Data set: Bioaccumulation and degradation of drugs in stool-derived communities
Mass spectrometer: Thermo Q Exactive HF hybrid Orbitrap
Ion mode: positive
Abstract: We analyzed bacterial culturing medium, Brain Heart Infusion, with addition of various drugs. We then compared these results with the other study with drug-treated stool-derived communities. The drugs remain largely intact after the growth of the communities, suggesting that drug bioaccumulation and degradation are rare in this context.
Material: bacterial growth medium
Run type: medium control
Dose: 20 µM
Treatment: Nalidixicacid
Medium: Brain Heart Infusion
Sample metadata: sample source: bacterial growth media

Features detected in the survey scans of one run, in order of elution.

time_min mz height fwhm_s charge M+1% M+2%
0.48 239.0115 5.6e5 3 - - -
0.48 384.3475 4.8e5 12 - - -
0.48 105.9543 4.7e5 6 - - -
0.48 64.0163 4.5e5 7 - - -
0.49 354.2391 1.2e6 2 - - -
0.49 315.1918 8.9e5 2 - - -
0.49 228.1232 7.6e5 4 - - -
0.49 171.1493 7.2e5 14 - - -
0.49 317.2073 6.9e5 2 - - -
0.49 230.1753 6.3e5 2 - - -
0.49 327.1916 7.8e5 3 - - -
0.49 158.1541 4.3e5 6 - - -
0.50 301.1760 1.5e6 2 - - -
0.50 216.1596 7.2e5 2 - - -
0.50 156.0656 4.7e5 6 - - -
0.50 301.9047 4.3e5 2 - - -
0.50 338.3419 4.0e5 7 - - -
0.50 197.0010 4.5e6 2 1 7 20
0.50 155.9744 1.7e6 2 - - -
0.50 303.0429 1.2e6 3 - - -
0.50 340.2235 8.9e5 3 - - -
0.50 297.0535 7.6e5 5 - - -
0.50 407.9467 6.2e5 3 - - -
0.50 173.9853 4.4e5 4 - - -
0.50 442.9841 4.3e5 3 - - -
0.50 163.0697 3.7e5 5 - - -
0.50 262.1076 3.7e5 2 - - -
0.50 458.1378 3.6e5 2 - - -
0.50 246.1127 3.3e5 2 - - -
0.51 86.0969 4.2e6 5 - - -
0.51 253.1548 1.1e6 3 - - -
0.51 215.0852 9.8e5 5 - - -
0.51 264.1597 6.8e5 2 - - -
0.51 150.0584 5.3e5 14 - - -
0.51 214.1439 4.8e5 4 - - -
0.51 207.1243 4.5e5 5 - - -
0.51 370.2705 3.6e5 2 - - -
0.51 99.5126 3.5e5 4 - - -
0.52 164.0707 2.8e6 7 1 8 -
0.52 185.1286 2.0e6 4 1 10 -
0.52 144.1020 2.0e6 6 - - -
0.52 231.1166 1.7e6 7 - - -
0.52 120.0810 1.2e6 10 - - -
0.52 287.1603 6.7e5 4 - - -
0.52 326.2077 6.2e5 3 - - -
0.52 170.0813 6.1e5 8 - - -
0.52 99.0142 4.6e5 3 - - -
0.52 156.1385 4.1e5 2 - - -
0.53 309.0873 4.7e6 2 1 19 -
0.53 124.0871 3.5e6 11 1 7 -
0.53 155.0816 1.9e6 5 - - -
0.53 111.0205 1.8e6 4 - - -
0.53 121.0763 1.7e6 5 - - -
0.53 271.2018 1.6e6 3 1 20 -
0.53 166.0976 1.2e6 3 - - -
0.53 239.1392 1.1e6 3 - - -
0.53 291.1706 7.2e5 3 - - -
0.53 112.0183 6.8e5 3 - - -
0.53 257.1862 3.6e6 3 1 14 -
0.53 356.2547 3.1e6 3 1 20 -
0.53 188.1282 2.1e6 3 - - -
0.53 118.0654 1.7e6 4 - - -
0.53 275.1391 1.2e6 4 - - -
0.53 98.0604 1.1e6 5 - - -
0.53 312.0643 9.1e5 2 - - -
0.53 158.1177 8.5e5 7 - - -
0.53 390.2391 7.4e5 2 - - -
0.53 300.1345 6.9e5 3 - - -
0.53 265.1550 6.3e5 3 - - -
0.53 273.1448 6.1e5 3 - - -
0.53 212.1282 5.9e5 4 - - -
0.53 343.2232 5.9e5 2 - - -
0.53 324.1920 5.0e5 3 - - -
0.53 226.1075 4.5e5 3 - - -
0.53 258.1340 3.6e5 4 - - -
0.53 313.1760 3.3e5 4 - - -
0.54 285.1442 1.6e6 3 - - -
0.54 236.1283 1.6e6 3 1 18 -
0.54 112.0760 1.5e6 5 - - -
0.54 227.0115 1.3e6 2 - - -
0.54 452.1831 1.2e6 3 - - -
0.54 398.2290 1.1e6 2 - - -
0.54 310.0486 1.1e6 2 - - -
0.54 171.1129 8.7e5 2 - - -
0.54 342.2390 8.7e5 4 - - -
0.54 279.1705 7.0e5 3 - - -
0.54 299.1604 6.5e5 4 - - -
0.54 200.0920 4.7e5 3 - - -
0.54 115.0586 4.6e5 3 - - -
0.54 289.1759 4.4e5 3 - - -
0.54 321.1811 4.1e5 3 - - -
0.54 410.2288 4.0e5 2 - - -
0.54 305.1862 3.7e5 4 - - -
0.54 384.2131 3.5e6 7 - - -
0.54 169.0609 2.1e6 2 - - -
0.54 152.0344 1.8e6 2 - - -
0.54 230.1391 1.4e6 4 - - -
0.54 172.0969 1.1e6 5 - - -
0.54 243.1706 1.0e6 5 - - -
0.54 116.0821 6.9e5 2 - - -
0.54 223.1078 4.9e5 3 - - -
0.54 475.2587 4.4e5 2 - - -
0.54 222.1125 3.6e5 4 - - -
0.55 117.0060 4.2e6 2 - - -
0.55 196.9567 3.3e6 3 - - -
0.55 167.0817 2.0e6 2 - - -
0.55 97.0400 2.0e6 4 - - -
0.55 301.2124 1.7e6 2 - - -
0.55 194.1290 1.2e6 7 - - -
0.55 199.1442 1.2e6 2 - - -
0.55 241.0272 9.4e5 2 - - -
0.55 233.9883 7.5e5 1 - - -
0.55 180.9419 7.4e5 2 - - -
0.55 126.0915 6.7e5 9 - - -
0.55 406.1953 6.6e5 2 - - -
0.55 180.1133 5.9e5 4 - - -
0.55 218.9755 5.8e5 2 - - -
0.55 280.1273 5.2e5 2 - - -
0.55 256.1754 5.0e5 2 - - -
0.55 329.2072 3.9e5 2 - - -
0.55 344.2277 3.5e5 2 - - -
0.56 128.5139 4.2e6 1 - - -
0.56 217.9773 3.1e6 3 - - -
0.56 232.0641 8.5e5 5 - - -
0.56 239.1488 7.8e5 2 - - -
0.56 206.1290 7.8e5 7 - - -
0.56 198.1126 7.8e5 3 - - -
0.56 120.0658 6.5e5 14 - - -
0.56 398.2649 6.4e5 2 - - -
0.56 264.1230 3.9e5 3 - - -
0.56 130.9666 3.8e5 2 - - -
0.56 147.0075 4.3e6 2 - - -
0.56 126.4943 4.1e6 2 - - -
0.56 175.9828 2.4e6 6 - - -
0.56 176.9508 1.8e6 2 - - -
0.56 182.0814 1.1e6 5 - - -
0.56 164.0742 9.3e5 1 - - -
0.56 185.0745 6.0e5 3 - - -
0.57 365.9031 3.3e6 3 - - -
0.57 319.1866 2.3e6 4 - - -
0.57 324.8764 2.0e6 3 - - -
0.57 223.9685 1.6e6 8 - - -
0.57 212.0919 1.6e6 6 - - -
0.57 135.0555 9.8e5 3 - - -
0.58 178.0897 4.7e6 3 - - -
0.58 257.9629 3.6e6 6 - - -
0.58 221.9732 3.0e6 6 - - -
0.58 165.5012 2.9e6 3 - - -
0.58 111.0556 1.1e6 4 - - -
0.58 64.2394 8.2e5 2 - - -
0.58 145.9857 3.1e6 5 - - -
0.58 246.9314 1.6e6 6 - - -
0.58 145.4892 1.1e6 2 - - -
0.59 157.0702 3.3e6 2 - - -
0.59 156.9971 3.0e6 2 - - -
0.59 255.9631 2.7e6 6 - - -
0.59 157.0230 1.8e6 3 - - -
0.59 260.9560 1.5e6 4 - - -
0.59 159.0391 4.0e6 4 - - -
0.59 274.1836 1.6e6 5 - - -
0.59 96.0480 1.6e6 4 - - -
0.60 402.8903 3.9e6 5 - - -
0.60 62.0190 3.7e6 6 - - -
0.60 81.0041 2.5e6 6 - - -
0.60 83.0166 2.5e6 6 - - -
0.60 373.0077 2.2e6 2 - - -
0.60 297.9630 1.7e6 2 - - -
0.61 161.0268 2.6e6 4 - - -
0.61 65.9940 2.3e6 7 - - -
0.61 157.5881 1.4e6 3 - - -
0.61 63.0070 2.7e6 7 - - -
0.62 62.9904 3.4e6 6 - - -
0.62 158.0635 2.2e6 6 - - -
0.63 158.0420 1.9e6 5 - - -
0.63 124.0758 4.0e6 5 - - -
0.64 115.0504 2.5e6 5 - - -
0.64 273.1810 2.3e6 8 - - -
0.64 154.0863 4.3e6 9 - - -
0.64 162.0774 3.0e6 5 - - -
0.65 305.1707 3.9e6 7 - - -
0.65 146.0601 3.4e6 5 - - -
0.65 160.0969 2.1e6 2 - - -
0.65 168.1019 1.8e6 5 - - -
0.66 204.1231 2.5e6 3 - - -
0.66 174.1124 1.2e6 2 - - -
0.66 138.0914 3.3e6 9 - - -
0.66 225.1234 1.8e6 3 - - -
0.66 259.1653 1.5e6 10 - - -
0.66 439.2914 1.1e6 3 - - -
0.66 250.1550 9.5e5 3 - - -
0.67 339.1375 2.3e6 6 - - -
0.67 186.0761 1.5e6 4 - - -
0.68 336.1667 1.3e6 3 - - -
0.68 439.0623 1.2e6 2 - - -
0.68 117.0059 2.7e6 6 - - -
0.68 111.0205 9.6e5 12 - - -
0.69 236.9628 4.7e6 5 - - -
0.69 128.5139 2.3e6 5 - - -
0.69 108.0447 1.6e6 5 - - -
0.69 104.0709 1.3e6 7 - - -
0.69 361.0483 1.2e6 3 - - -
0.69 301.1185 1.2e6 5 - - -
0.69 378.0384 1.0e6 2 - - -
0.69 139.0867 7.0e5 2 - - -
0.69 184.1163 7.0e5 3 - - -
0.69 402.0747 6.2e5 3 - - -
0.69 201.9757 5.9e5 3 - - -
0.69 209.9438 5.2e5 5 - - -
0.70 227.1391 4.7e6 6 - - -
0.70 149.0711 3.3e6 3 - - -
0.70 188.0918 1.8e6 5 - - -
0.70 236.0952 8.8e5 5 - - -
0.70 141.9834 6.0e5 16 - - -
0.70 328.2231 5.7e5 4 - - -
0.70 305.8996 5.7e5 9 - - -
0.70 151.0868 5.0e5 4 - - -
0.70 146.9804 3.1e6 32 - - -
0.70 207.1857 2.7e6 3 - - -
0.70 220.9763 1.6e6 8 - - -
0.70 172.0968 1.6e6 3 - - -
0.70 421.2447 1.4e6 4 - - -
0.70 221.9680 1.1e6 9 - - -
0.70 241.0820 1.0e6 2 - - -
0.70 204.0868 9.6e5 4 - - -
0.70 275.1603 8.7e5 4 - - -
0.70 135.0554 7.9e5 3 - - -
0.70 547.2797 5.7e5 4 - - -
0.70 321.1809 5.3e5 3 - - -
0.70 180.9419 4.7e5 5 - - -
0.71 229.1547 2.1e6 4 - - -
0.71 218.9757 7.5e5 2 - - -
0.71 284.1969 6.8e5 4 - - -
0.71 96.0448 5.2e5 4 - - -
0.72 173.1285 4.1e6 7 1 9 -
0.72 199.9754 1.7e6 3 - - -
0.72 147.0917 5.0e5 5 - - -
0.72 387.2030 4.7e5 4 - - -
0.72 309.1451 4.0e5 5 - - -
0.72 128.0708 2.2e6 7 - - -
0.72 208.0970 1.4e6 4 - - -
0.72 241.1700 1.3e6 6 - - -
0.72 213.1023 1.1e6 5 - - -
0.72 292.0301 5.5e5 4 - - -
0.72 368.9027 5.0e5 2 - - -
0.72 222.9719 4.0e5 3 - - -
0.72 229.0119 3.5e5 2 - - -
0.73 122.0966 3.6e6 4 - - -
0.73 168.0631 2.8e6 3 - - -
0.73 201.1234 1.6e6 5 - - -
0.73 263.9989 1.1e6 3 - - -
0.73 239.1391 8.4e5 5 - - -
0.73 296.0330 5.0e5 3 - - -
0.73 109.0226 4.6e5 11 - - -
0.74 331.9152 1.2e6 3 - - -
0.74 370.2338 1.2e6 7 - - -
0.74 309.1558 9.7e5 6 - - -
0.74 296.0693 6.8e5 3 - - -
0.74 237.1234 6.8e5 5 - - -
0.74 227.0114 6.7e5 3 - - -
0.74 163.0867 5.9e5 7 - - -
0.74 169.9774 5.0e5 8 - - -
0.74 112.0182 4.2e5 9 - - -
0.74 127.0867 4.0e5 2 - - -
0.74 172.1333 3.4e5 6 - - -
0.74 112.0760 3.4e5 7 - - -
0.74 186.9810 1.4e6 19 - - -
0.74 342.0747 1.0e6 3 - - -
0.74 301.0482 6.5e5 4 - - -
0.74 291.1343 6.5e5 9 - - -
0.74 132.0657 6.1e5 3 - - -
0.74 288.1344 6.1e5 5 - - -
0.74 282.1450 4.9e5 4 - - -
0.74 194.0813 4.2e5 4 - - -
0.74 182.9898 3.5e5 3 - - -
0.75 156.0656 3.4e6 2 - - -
0.75 174.0762 2.1e6 2 - - -
0.75 159.1129 1.6e6 6 - - -
0.75 511.2556 1.0e6 6 1 37 -
0.75 223.9884 7.3e5 11 - - -
0.75 196.0581 6.6e5 2 - - -
0.75 97.0400 5.5e5 7 - - -
0.75 143.9592 4.3e5 6 - - -
0.75 125.0795 3.7e5 5 - - -
0.76 227.1543 4.1e6 6 1 18 -
0.76 184.9856 3.7e6 19 - - -
0.76 266.1653 1.4e6 6 - - -
0.76 296.1353 1.1e6 4 - - -
0.76 198.1127 1.0e6 10 - - -
0.76 317.0303 8.9e5 5 - - -
0.76 247.1075 7.2e5 3 - - -
0.76 70.0656 6.9e5 10 - - -
0.76 122.0602 4.7e5 6 - - -
0.76 439.1322 4.6e5 2 - - -
0.76 340.2232 3.6e5 5 - - -
0.76 267.0428 3.3e5 3 - - -
0.77 138.9954 3.2e6 15 - - -
0.77 291.1551 1.2e6 7 - - -
0.77 224.0117 7.9e5 16 - - -
0.77 345.0794 4.6e5 2 - - -
0.77 473.1165 3.9e5 7 - - -
0.77 266.1499 3.4e5 5 - - -
0.78 158.0813 1.8e6 5 - - -
0.78 328.9155 1.6e6 9 1 13 19
0.78 252.1233 7.6e5 6 - - -
0.78 212.0918 6.7e5 7 - - -
0.78 235.1078 6.4e5 6 - - -
0.78 184.0969 5.6e5 7 - - -
0.78 211.1442 5.6e5 12 - - -
0.78 205.1700 4.7e6 6 1 14 -
0.78 113.9639 2.0e6 23 - - -
0.78 180.9898 1.8e6 17 - - -
0.78 97.9691 1.3e6 14 - - -
0.78 287.8888 1.2e6 6 - - -
0.78 180.1019 8.8e5 6 - - -
0.78 359.2655 5.4e5 6 - - -
0.78 283.1654 4.0e5 7 - - -
0.78 376.0595 3.4e5 8 - - -
0.78 227.9954 3.4e5 2 - - -
0.79 98.5124 3.4e6 7 - - -
0.79 176.0918 2.3e6 2 - - -
0.79 130.0864 1.9e6 6 1 7 -
0.79 215.1392 1.2e6 4 - - -
0.79 200.9958 1.2e6 14 - - -
0.79 255.1340 9.2e5 7 - - -
0.79 261.1445 7.5e5 5 - - -
0.79 358.0569 7.1e5 4 - - -
0.79 327.1554 6.5e5 6 - - -
0.79 269.1134 5.0e5 3 - - -
0.79 335.0326 4.9e5 5 - - -
0.79 280.1810 4.5e5 6 - - -
0.79 111.0556 4.2e5 5 - - -
0.79 148.0605 3.5e5 10 - - -
0.80 60.0450 2.9e6 14 - - -
0.80 257.1497 1.9e6 4 1 13 -
0.80 197.0922 1.7e6 3 1 13 -
0.80 139.9879 1.4e6 22 - - -
0.80 336.1895 1.1e6 4 - - -
0.80 79.0339 1.0e6 3 - - -
0.80 280.0434 9.4e5 4 - - -
0.80 238.1074 8.4e5 7 - - -
0.80 194.1038 8.1e5 4 - - -
0.80 210.1126 7.9e5 6 - - -
0.80 425.9715 6.8e5 7 - - -
0.80 89.5071 6.7e5 13 - - -
0.80 168.0657 5.6e5 4 - - -
0.80 396.2133 5.5e5 5 - - -
0.80 171.1128 5.2e5 6 - - -
0.80 246.1336 5.0e5 7 - - -
0.80 439.9839 3.6e5 4 - - -
0.80 185.0970 4.4e6 4 1 10 -
0.80 110.0651 2.1e6 4 - - -
0.80 168.1132 1.5e6 4 - - -
0.80 321.0696 1.3e6 4 - - -
0.80 79.0079 7.8e5 2 - - -
0.80 234.1337 6.7e5 3 - - -
0.80 110.5221 5.2e5 9 - - -
0.80 425.1165 3.5e5 2 - - -
0.80 123.0967 3.4e5 4 - - -
0.81 437.1167 1.5e6 4 - - -
0.81 211.1265 8.6e5 7 - - -
0.81 187.1078 5.5e5 6 - - -
0.81 478.1434 4.0e5 2 - - -
0.81 287.1602 3.6e5 8 - - -
0.82 344.2181 2.5e6 8 - - -
0.82 159.9692 2.1e6 17 - - -
0.82 245.1497 1.9e6 7 - - -
0.82 118.0653 1.7e6 22 - - -
0.82 271.1653 1.4e6 7 1 15 -
0.82 423.1028 1.2e6 4 1 23 -
0.82 493.2659 1.1e6 4 1 20 -
0.82 181.9883 8.5e5 15 - - -
0.82 140.9958 5.6e5 17 - - -
0.82 95.0607 4.8e5 11 - - -
0.82 200.0854 4.4e5 2 - - -
0.82 252.1344 4.3e5 7 - - -
0.82 214.1070 4.3e5 11 - - -
0.82 464.1280 3.9e5 3 - - -
0.82 387.0882 3.6e5 4 - - -
0.82 267.1691 3.6e5 6 - - -
0.82 152.1434 3.4e5 7 - - -
0.82 268.1294 3.4e5 3 - - -
0.83 129.0660 8.1e5 4 - - -
0.83 279.1333 5.7e5 9 - - -
0.83 536.1055 5.4e5 2 - - -
0.83 267.1324 5.3e5 4 - - -
0.83 249.0058 3.8e5 3 - - -
0.83 113.0348 9.1e5 4 - - -
0.83 328.1768 6.9e5 4 - - -
0.83 366.2004 4.0e5 7 - - -
0.84 299.0326 1.7e6 6 1 10 -
0.84 143.0816 6.6e5 5 - - -
0.84 255.1705 6.2e5 5 - - -
0.84 132.0657 4.0e5 3 - - -
0.85 88.1125 4.5e6 5 - - -
0.85 192.0690 1.3e6 4 - - -
0.85 340.0592 1.0e6 5 - - -
0.85 480.1547 9.1e5 3 - - -
0.85 192.0767 7.4e5 5 - - -
0.85 305.1132 4.8e5 8 - - -
0.85 153.1023 4.7e5 7 - - -
